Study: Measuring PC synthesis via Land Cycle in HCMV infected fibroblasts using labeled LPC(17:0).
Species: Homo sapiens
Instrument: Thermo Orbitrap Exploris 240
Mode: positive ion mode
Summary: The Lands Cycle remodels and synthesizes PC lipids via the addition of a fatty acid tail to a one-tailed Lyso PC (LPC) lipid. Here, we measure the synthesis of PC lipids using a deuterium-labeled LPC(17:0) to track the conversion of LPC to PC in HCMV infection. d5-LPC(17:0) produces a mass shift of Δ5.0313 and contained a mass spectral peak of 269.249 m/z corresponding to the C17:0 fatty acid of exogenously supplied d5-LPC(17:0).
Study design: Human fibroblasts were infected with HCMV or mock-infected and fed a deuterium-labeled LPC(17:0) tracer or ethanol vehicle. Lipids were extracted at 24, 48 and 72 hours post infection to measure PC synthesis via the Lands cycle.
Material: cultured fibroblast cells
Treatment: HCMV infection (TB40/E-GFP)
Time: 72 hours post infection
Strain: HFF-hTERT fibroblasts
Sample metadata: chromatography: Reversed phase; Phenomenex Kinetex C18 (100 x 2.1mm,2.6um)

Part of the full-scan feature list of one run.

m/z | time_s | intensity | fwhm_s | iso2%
747.515 | 423 | 2.4e5 | 3 | -
793.614 | 423 | 2.4e5 | 5 | -
655.565 | 423 | 6.4e5 | 6 | -
209.117 | 423 | 5.8e5 | 19 | -
760.584 | 423 | 5.5e5 | 6 | -
864.705 | 423 | 4.9e5 | 3 | -
496.361 | 423 | 4.6e5 | 5 | -
575.503 | 423 | 4.6e5 | 6 | -
818.568 | 423 | 4.3e5 | 10 | -
492.426 | 423 | 4.2e5 | 5 | -
937.575 | 423 | 3.4e5 | 6 | -
860.745 | 423 | 2.9e5 | 3 | -
857.587 | 423 | 2.5e5 | 15 | -
603.534 | 423 | 2.5e5 | 5 | -
377.215 | 423 | 2.3e5 | 10 | -
512.504 | 423 | 2.1e5 | 3 | -
796.574 | 423 | 2.1e5 | 10 | -
1496.068 | 423 | 2.1e5 | 4 | -
402.208 | 423 | 1.9e5 | 4 | -
531.462 | 423 | 1.7e5 | 8 | -
865.700 | 424 | 6.7e5 | 3 | -
577.518 | 424 | 4.2e5 | 5 | -
420.219 | 424 | 2.3e5 | 4 | -
698.254 | 424 | 2.3e5 | 20 | -
865.266 | 424 | 2.2e5 | 3 | -
915.594 | 425 | 5.7e5 | 4 | -
739.507 | 425 | 4.5e5 | 8 | -
840.565 | 425 | 2.7e5 | 6 | -
786.599 | 425 | 2.7e5 | 7 | -
719.628 | 425 | 2.3e5 | 10 | -
437.272 | 425 | 1.8e5 | 11 | -
554.514 | 426 | 7.0e5 | 5 | -
972.733 | 426 | 5.4e5 | 3 | -
792.610 | 426 | 4.5e5 | 9 | -
576.496 | 426 | 3.8e5 | 3 | -
623.503 | 426 | 3.4e5 | 4 | -
654.901 | 426 | 2.7e5 | 4 | -
816.505 | 426 | 2.6e5 | 13 | -
624.236 | 426 | 2.4e5 | 18 | -
654.400 | 426 | 2.0e5 | 3 | -
511.373 | 426 | 1.8e5 | 4 | -
394.347 | 427 | 4.5e5 | 8 | -
599.503 | 427 | 4.2e5 | 5 | -
755.036 | 427 | 3.9e5 | 7 | -
1464.099 | 427 | 3.9e5 | 8 | -
760.218 | 427 | 3.8e5 | 7 | -
1310.839 | 427 | 3.6e5 | 6 | -
808.485 | 427 | 3.3e5 | 3 | -
228.965 | 427 | 2.4e5 | 21 | -
794.589 | 427 | 4.6e5 | 4 | -
632.569 | 427 | 4.6e5 | 6 | -
812.493 | 427 | 3.4e5 | 12 | -
800.579 | 427 | 3.4e5 | 6 | -
744.045 | 427 | 3.4e5 | 6 | -
398.363 | 427 | 2.7e5 | 19 | -
235.169 | 427 | 2.6e5 | 28 | -
784.485 | 428 | 5.7e5 | 5 | -
766.474 | 428 | 5.0e5 | 5 | -
904.594 | 428 | 1.9e5 | 8 | -
891.594 | 429 | 6.6e5 | 7 | -
925.576 | 429 | 4.6e5 | 5 | -
678.543 | 429 | 3.3e5 | 12 | -
814.603 | 429 | 2.9e5 | 6 | -
760.485 | 429 | 2.4e5 | 6 | -
562.410 | 429 | 1.6e5 | 13 | -
743.605 | 429 | 1.4e5 | 5 | -
1357.833 | 430 | 5.6e5 | 5 | -
710.511 | 430 | 4.5e5 | 4 | -
856.584 | 430 | 3.9e5 | 17 | -
860.539 | 430 | 3.3e5 | 18 | -
423.214 | 430 | 2.9e5 | 19 | -
702.543 | 430 | 2.8e5 | 18 | -
611.184 | 430 | 2.7e5 | 33 | -
866.625 | 430 | 1.9e5 | 7 | -
833.240 | 430 | 1.7e5 | 8 | -
1335.850 | 431 | 6.1e5 | 4 | 40
768.044 | 431 | 4.8e5 | 5 | -
849.540 | 431 | 4.0e5 | 13 | -
797.527 | 431 | 3.8e5 | 11 | -
962.676 | 432 | 5.8e5 | 5 | -
872.537 | 432 | 3.5e5 | 13 | -
489.225 | 432 | 3.2e5 | 6 | -
726.504 | 432 | 3.1e5 | 8 | -
400.181 | 432 | 2.6e5 | 5 | -
820.523 | 432 | 2.3e5 | 8 | -
967.631 | 433 | 6.4e5 | 6 | -
842.625 | 433 | 5.1e5 | 7 | -
891.678 | 433 | 2.8e5 | 17 | -
359.205 | 433 | 2.3e5 | 38 | -
419.243 | 433 | 1.8e5 | 11 | -
810.501 | 434 | 6.7e5 | 5 | -
281.051 | 434 | 3.9e5 | 4 | -
625.519 | 434 | 3.2e5 | 9 | -
838.508 | 434 | 2.8e5 | 11 | -
526.316 | 434 | 2.5e5 | 19 | -
828.513 | 434 | 2.4e5 | 7 | -
550.353 | 434 | 1.8e5 | 6 | -
794.528 | 434 | 1.6e5 | 6 | -
818.527 | 434 | 1.5e5 | 6 | -
865.527 | 435 | 4.9e5 | 13 | -
698.511 | 435 | 4.9e5 | 4 | -
415.037 | 435 | 4.3e5 | 4 | -
1556.089 | 435 | 2.9e5 | 7 | -
826.594 | 435 | 2.0e5 | 6 | -
414.269 | 435 | 1.9e5 | 5 | -
1578.072 | 435 | 1.9e5 | 6 | -
835.220 | 435 | 1.4e5 | 4 | -
750.584 | 435 | 6.2e5 | 4 | -
854.565 | 435 | 5.9e5 | 9 | -
1251.830 | 435 | 4.7e5 | 5 | -
540.535 | 435 | 2.9e5 | 8 | -
856.504 | 435 | 2.7e5 | 12 | -
793.568 | 435 | 2.7e5 | 18 | -
819.534 | 435 | 1.6e5 | 6 | -
788.615 | 436 | 3.0e5 | 27 | -
859.527 | 436 | 2.6e5 | 12 | -
728.558 | 436 | 2.4e5 | 14 | -
873.540 | 436 | 2.4e5 | 3 | -
868.641 | 436 | 1.8e5 | 7 | -
736.527 | 437 | 6.0e5 | 10 | -
1074.306 | 437 | 5.4e5 | 4 | -
1073.307 | 437 | 5.0e5 | 4 | -
1128.737 | 437 | 4.3e5 | 7 | -
1072.307 | 437 | 3.7e5 | 3 | -
502.410 | 437 | 2.4e5 | 17 | -
807.537 | 437 | 2.3e5 | 3 | -
1345.832 | 437 | 1.9e5 | 4 | -
1106.756 | 438 | 5.4e5 | 5 | -
855.569 | 438 | 3.6e5 | 10 | -
752.579 | 438 | 2.2e5 | 5 | -
556.529 | 438 | 2.1e5 | 4 | -
889.527 | 438 | 1.9e5 | 10 | -
1103.866 | 439 | 7.0e5 | 5 | -
696.493 | 439 | 3.6e5 | 7 | -
804.492 | 439 | 1.9e5 | 10 | -
562.410 | 439 | 1.9e5 | 7 | -
626.522 | 439 | 1.5e5 | 8 | -
692.522 | 440 | 6.7e5 | 6 | -
640.551 | 440 | 6.3e5 | 7 | -
541.446 | 440 | 5.4e5 | 6 | -
426.366 | 440 | 4.8e5 | 9 | -
753.522 | 440 | 3.1e5 | 6 | -
789.545 | 440 | 2.4e5 | 7 | -
770.556 | 440 | 2.2e5 | 13 | -
395.226 | 440 | 1.6e5 | 8 | -
572.488 | 440 | 4.2e5 | 8 | -
814.534 | 440 | 2.8e5 | 3 | -
898.553 | 440 | 2.1e5 | 6 | -
934.636 | 441 | 5.6e5 | 4 | -
685.202 | 441 | 4.7e5 | 13 | -
657.582 | 441 | 4.6e5 | 6 | -
917.609 | 441 | 2.7e5 | 5 | -
776.519 | 442 | 2.6e5 | 7 | -
829.577 | 442 | 2.0e5 | 10 | -
940.594 | 442 | 2.0e5 | 3 | -
612.181 | 442 | 1.4e5 | 5 | -
718.564 | 443 | 5.2e5 | 5 | -
786.483 | 443 | 3.0e5 | 6 | -
563.519 | 444 | 6.6e5 | 4 | -
582.557 | 444 | 6.4e5 | 4 | -
1100.939 | 444 | 4.9e5 | 4 | -
664.639 | 444 | 3.8e5 | 3 | -
578.531 | 444 | 3.8e5 | 3 | -
490.498 | 444 | 2.6e5 | 4 | -
1200.965 | 444 | 2.5e5 | 3 | -
1470.029 | 444 | 6.3e5 | 4 | -
762.483 | 444 | 6.0e5 | 4 | -
1483.092 | 444 | 4.3e5 | 3 | -
1485.951 | 444 | 4.3e5 | 4 | -
478.389 | 444 | 4.2e5 | 9 | -
1514.080 | 444 | 3.6e5 | 5 | -
1508.100 | 444 | 3.5e5 | 6 | -
1537.064 | 444 | 2.5e5 | 4 | -
572.436 | 444 | 1.5e5 | 5 | -
736.542 | 445 | 3.3e5 | 5 | -
1458.087 | 445 | 2.5e5 | 6 | -
778.573 | 445 | 2.2e5 | 8 | -
1530.077 | 445 | 1.7e5 | 7 | -
395.226 | 445 | 1.5e5 | 4 | -
685.435 | 446 | 6.8e5 | 4 | -
1464.040 | 446 | 5.7e5 | 4 | 76
707.490 | 446 | 5.2e5 | 5 | -
822.539 | 446 | 3.3e5 | 8 | -
816.607 | 446 | 2.1e5 | 6 | -
744.542 | 446 | 1.9e5 | 4 | -
1516.077 | 446 | 1.9e5 | 4 | -
1492.072 | 447 | 4.6e5 | 6 | -
1498.061 | 447 | 4.1e5 | 7 | -
1458.051 | 447 | 3.4e5 | 3 | -
607.390 | 447 | 3.6e5 | 6 | -
824.538 | 447 | 2.6e5 | 10 | -
818.506 | 447 | 2.6e5 | 4 | -
404.207 | 447 | 2.5e5 | 16 | -
441.225 | 448 | 4.7e5 | 41 | -
660.592 | 449 | 6.9e5 | 4 | -
1385.846 | 449 | 5.9e5 | 6 | -
821.645 | 449 | 5.5e5 | 11 | -
1468.072 | 449 | 5.4e5 | 6 | -
398.363 | 449 | 2.3e5 | 5 | -
1120.771 | 450 | 6.7e5 | 3 | -
794.506 | 450 | 6.6e5 | 5 | -
688.527 | 450 | 6.6e5 | 6 | -
829.678 | 451 | 6.5e5 | 4 | -
1484.104 | 451 | 6.3e5 | 6 | -
1535.119 | 451 | 6.1e5 | 4 | -
1494.146 | 451 | 5.6e5 | 5 | -
1158.333 | 451 | 5.3e5 | 6 | -
520.363 | 451 | 4.6e5 | 14 | -
770.059 | 451 | 4.6e5 | 6 | -
788.498 | 451 | 4.6e5 | 3 | -
609.524 | 451 | 4.1e5 | 4 | -
1478.115 | 451 | 4.0e5 | 5 | -
1544.159 | 451 | 6.3e5 | 7 | -
868.547 | 451 | 5.3e5 | 10 | -
828.574 | 451 | 5.2e5 | 16 | -
1494.089 | 451 | 5.0e5 | 4 | -
1291.861 | 451 | 4.6e5 | 3 | -
228.965 | 451 | 4.4e5 | 6 | -
1542.145 | 451 | 3.6e5 | 7 | -
1543.093 | 451 | 3.4e5 | 8 | -
840.524 | 452 | 6.4e5 | 5 | -
817.577 | 452 | 4.1e5 | 15 | -
746.625 | 452 | 4.0e5 | 6 | -
1556.093 | 452 | 3.7e5 | 6 | -
656.582 | 452 | 3.6e5 | 12 | -
1506.086 | 452 | 2.9e5 | 11 | -
788.556 | 452 | 2.6e5 | 7 | -
844.536 | 454 | 7.1e5 | 9 | -
1519.091 | 454 | 5.7e5 | 3 | -
745.621 | 454 | 5.1e5 | 9 | -
770.595 | 454 | 5.1e5 | 9 | -
1511.085 | 454 | 4.5e5 | 3 | -
765.598 | 454 | 3.8e5 | 7 | -
754.573 | 455 | 4.3e5 | 6 | -
1167.339 | 455 | 3.8e5 | 6 | -
624.533 | 455 | 2.8e5 | 25 | -
359.204 | 455 | 3.5e5 | 18 | -
706.574 | 456 | 6.5e5 | 18 | -
1576.126 | 456 | 5.2e5 | 7 | -
817.592 | 456 | 4.6e5 | 19 | -
228.966 | 456 | 3.8e5 | 13 | -
624.236 | 456 | 2.9e5 | 13 | -
870.551 | 456 | 2.5e5 | 15 | -
823.603 | 458 | 5.6e5 | 14 | -
466.259 | 458 | 3.2e5 | 30 | -
804.550 | 458 | 2.2e5 | 14 | -
893.559 | 459 | 6.9e5 | 14 | -
840.524 | 459 | 5.0e5 | 6 | -
780.589 | 459 | 4.0e5 | 14 | -
834.522 | 459 | 2.9e5 | 23 | -
792.565 | 459 | 5.4e5 | 6 | -
830.566 | 459 | 2.5e5 | 11 | -
572.489 | 459 | 2.3e5 | 5 | -
820.582 | 461 | 6.3e5 | 11 | -
785.085 | 461 | 6.3e5 | 10 | -
677.530 | 461 | 3.9e5 | 7 | -
1573.198 | 461 | 3.2e5 | 7 | -
830.637 | 461 | 3.0e5 | 6 | -
770.506 | 462 | 5.5e5 | 6 | -
624.640 | 462 | 4.2e5 | 5 | -
1488.134 | 462 | 3.7e5 | 6 | -
804.574 | 462 | 2.9e5 | 9 | -
785.573 | 462 | 2.4e5 | 4 | -
696.613 | 463 | 5.0e5 | 5 | -
641.546 | 463 | 4.8e5 | 5 | -
1429.082 | 463 | 3.2e5 | 3 | -
1463.125 | 463 | 3.2e5 | 4 | -
564.431 | 463 | 2.5e5 | 68 | -
778.564 | 463 | 2.0e5 | 3 | -
1182.766 | 463 | 6.3e5 | 3 | 38
1512.134 | 463 | 5.3e5 | 4 | -
1151.813 | 463 | 4.7e5 | 4 | -
597.509 | 463 | 3.1e5 | 3 | -
1428.077 | 463 | 2.2e5 | 3 | -
721.582 | 463 | 1.4e5 | 6 | -
561.524 | 464 | 5.4e5 | 5 | -
756.589 | 464 | 4.6e5 | 18 | -
1200.776 | 464 | 4.6e5 | 6 | -
866.540 | 464 | 4.3e5 | 11 | -
1404.079 | 464 | 3.6e5 | 3 | -
848.555 | 464 | 1.8e5 | 8 | -
733.593 | 465 | 6.3e5 | 13 | -
740.499 | 465 | 2.8e5 | 6 | -
841.528 | 465 | 1.6e5 | 6 | -
831.635 | 465 | 1.6e5 | 4 | -
822.625 | 465 | 1.2e5 | 8 | -
843.592 | 466 | 4.1e5 | 14 | -
819.593 | 466 | 3.2e5 | 17 | -
636.467 | 466 | 2.4e5 | 6 | -
636.592 | 467 | 3.1e5 | 5 | -
481.425 | 467 | 2.3e5 | 3 | -
414.269 | 467 | 2.0e5 | 7 | -
542.426 | 467 | 1.5e5 | 4 | -
864.570 | 467 | 3.6e5 | 11 | -
616.463 | 467 | 2.1e5 | 6 | -
846.597 | 467 | 2.0e5 | 7 | -
797.652 | 468 | 6.5e5 | 12 | -
804.631 | 468 | 3.6e5 | 6 | -
772.522 | 469 | 5.9e5 | 6 | -
858.597 | 469 | 5.8e5 | 12 | -
818.589 | 469 | 5.4e5 | 11 | -
781.618 | 469 | 3.7e5 | 8 | -
554.550 | 469 | 2.1e5 | 4 | -
820.522 | 470 | 5.0e5 | 4 | -
821.586 | 470 | 3.2e5 | 11 | -
601.523 | 470 | 2.1e5 | 9 | -
815.561 | 470 | 1.6e5 | 17 | -
722.596 | 471 | 4.2e5 | 14 | -
844.605 | 471 | 3.7e5 | 15 | -
531.445 | 471 | 3.5e5 | 38 | -
691.546 | 471 | 1.5e5 | 7 | -
569.477 | 471 | 6.2e5 | 5 | -
782.649 | 471 | 3.7e5 | 8 | -
1528.103 | 471 | 2.4e5 | 5 | -
1527.097 | 471 | 1.3e5 | 4 | -
814.532 | 472 | 6.3e5 | 7 | -
1136.803 | 472 | 4.1e5 | 4 | -
1356.909 | 472 | 3.9e5 | 5 | -
1387.859 | 472 | 3.0e5 | 3 | -
1504.110 | 472 | 2.1e5 | 6 | 90
464.264 | 472 | 1.3e5 | 14 | -
462.266 | 472 | 1.1e5 | 10 | -
1520.103 | 473 | 6.3e5 | 5 | -
968.699 | 473 | 5.3e5 | 5 | -
667.671 | 473 | 5.1e5 | 3 | -
1122.786 | 473 | 5.0e5 | 4 | -
821.624 | 473 | 4.2e5 | 26 | -
1293.877 | 473 | 3.2e5 | 3 | -
1545.105 | 473 | 3.2e5 | 7 | -
592.547 | 473 | 3.1e5 | 4 | -
790.514 | 473 | 3.1e5 | 7 | -
1474.120 | 473 | 2.7e5 | 5 | -
611.540 | 473 | 2.1e5 | 10 | -
693.667 | 473 | 2.0e5 | 4 | -
808.525 | 473 | 2.0e5 | 10 | -
704.522 | 473 | 1.5e5 | 15 | -
847.689 | 474 | 6.5e5 | 5 | -
1144.768 | 474 | 4.0e5 | 5 | -
704.578 | 474 | 3.4e5 | 19 | -
1560.091 | 474 | 3.3e5 | 4 | -
630.555 | 474 | 3.2e5 | 6 | -
1536.093 | 474 | 2.6e5 | 5 | -
380.352 | 474 | 2.6e5 | 6 | -
848.615 | 474 | 2.3e5 | 9 | -
871.688 | 474 | 2.2e5 | 3 | -
886.631 | 474 | 2.2e5 | 12 | -
419.316 | 474 | 1.9e5 | 40 | -
835.668 | 474 | 1.8e5 | 6 | -
1563.112 | 474 | 1.6e5 | 4 | -
1550.113 | 474 | 1.3e5 | 6 | -
830.647 | 475 | 6.7e5 | 4 | -
808.637 | 475 | 4.1e5 | 12 | -
772.610 | 475 | 3.7e5 | 6 | -
763.728 | 475 | 3.2e5 | 5 | -
858.519 | 475 | 3.1e5 | 7 | -
822.657 | 475 | 2.7e5 | 10 | -
790.654 | 475 | 2.6e5 | 3 | -
830.521 | 475 | 2.5e5 | 5 | -
562.410 | 475 | 2.2e5 | 24 | -
502.410 | 475 | 2.2e5 | 28 | -
816.627 | 475 | 2.1e5 | 10 | -
845.608 | 475 | 2.1e5 | 23 | -
741.561 | 475 | 6.2e5 | 11 | -
684.590 | 475 | 2.5e5 | 3 | -
1365.898 | 475 | 2.4e5 | 4 | -
852.503 | 475 | 1.9e5 | 5 | -
806.506 | 475 | 1.8e5 | 3 | -
762.540 | 476 | 3.9e5 | 10 | -
523.472 | 476 | 3.3e5 | 6 | -
558.509 | 476 | 2.5e5 | 3 | -
563.464 | 476 | 2.4e5 | 3 | -
788.662 | 476 | 2.4e5 | 6 | -
1148.802 | 476 | 2.2e5 | 4 | -
1220.344 | 477 | 3.5e5 | 4 | -
523.520 | 477 | 2.9e5 | 3 | -
840.547 | 478 | 3.1e5 | 4 | -
822.537 | 478 | 3.0e5 | 6 | -
419.262 | 478 | 1.7e5 | 19 | -
339.345 | 479 | 1.6e5 | 14 | -
761.653 | 479 | 5.2e5 | 7 | -
502.353 | 479 | 3.6e5 | 11 | -
748.585 | 479 | 3.6e5 | 10 | -
731.542 | 479 | 9.8e4 | 6 | -
822.598 | 480 | 5.6e5 | 19 | -
782.605 | 480 | 5.1e5 | 14 | -
888.646 | 480 | 3.8e5 | 16 | -
572.488 | 480 | 2.5e5 | 16 | -
902.584 | 480 | 2.3e5 | 16 | -
901.637 | 480 | 2.0e5 | 11 | -
479.392 | 480 | 1.6e5 | 6 | -
278.245 | 480 | 1.1e5 | 6 | -
912.646 | 480 | 9.1e4 | 4 | -
816.548 | 481 | 3.1e5 | 11 | -
818.646 | 481 | 3.1e5 | 4 | -
634.540 | 481 | 3.0e5 | 6 | -
639.495 | 481 | 2.5e5 | 5 | -
617.513 | 481 | 2.1e5 | 6 | -
550.556 | 481 | 1.8e5 | 3 | -
838.557 | 481 | 1.7e5 | 16 | -
828.692 | 481 | 1.3e5 | 3 | -
